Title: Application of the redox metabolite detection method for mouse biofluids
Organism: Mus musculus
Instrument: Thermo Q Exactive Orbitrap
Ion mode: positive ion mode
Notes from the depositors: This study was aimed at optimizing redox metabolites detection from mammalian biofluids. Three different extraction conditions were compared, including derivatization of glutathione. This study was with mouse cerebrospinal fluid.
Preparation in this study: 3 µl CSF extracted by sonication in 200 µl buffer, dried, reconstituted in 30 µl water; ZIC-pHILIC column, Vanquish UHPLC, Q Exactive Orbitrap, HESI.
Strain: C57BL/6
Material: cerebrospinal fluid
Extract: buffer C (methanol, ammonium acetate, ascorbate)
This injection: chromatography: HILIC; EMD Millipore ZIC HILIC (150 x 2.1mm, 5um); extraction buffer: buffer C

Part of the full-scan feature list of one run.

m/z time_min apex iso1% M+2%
231.011 9.06 3.0e4 - -
516.032 9.09 8.0e4 - -
507.035 9.09 7.8e4 44 -
277.998 9.09 7.0e4 - -
196.013 9.09 7.0e4 - -
735.089 9.09 6.7e4 54 -
297.039 9.09 6.4e4 - -
128.034 9.09 5.4e4 - -
456.060 9.09 4.7e4 - -
144.029 9.09 3.6e4 - -
453.030 9.09 3.3e4 - -
111.117 9.09 3.2e4 - -
393.022 9.09 3.2e4 - -
637.047 9.09 2.1e4 - -
508.054 9.11 4.3e4 - -
279.002 9.11 4.1e4 - -
395.027 9.11 3.7e4 - -
751.063 9.13 7.2e4 - -
300.539 9.13 7.2e4 - -
258.520 9.13 6.7e4 - -
439.034 9.13 5.0e4 - -
432.044 9.13 5.0e4 - -
304.113 9.13 4.8e4 - -
413.037 9.13 4.6e4 - -
561.057 9.13 4.1e4 - -
118.050 9.13 3.9e4 - -
143.107 9.13 3.8e4 - -
685.201 9.13 3.8e4 - -
240.035 9.16 8.3e4 - -
276.039 9.16 8.0e4 - -
292.972 9.16 7.8e4 - -
350.528 9.16 6.0e4 - -
367.550 9.16 5.3e4 - -
367.149 9.16 5.3e4 - -
326.095 9.16 5.1e4 - -
508.038 9.16 4.7e4 - -
474.004 9.16 4.7e4 - -
135.080 9.16 4.4e4 - -
98.984 9.16 4.2e4 - -
101.060 9.16 3.7e4 - -
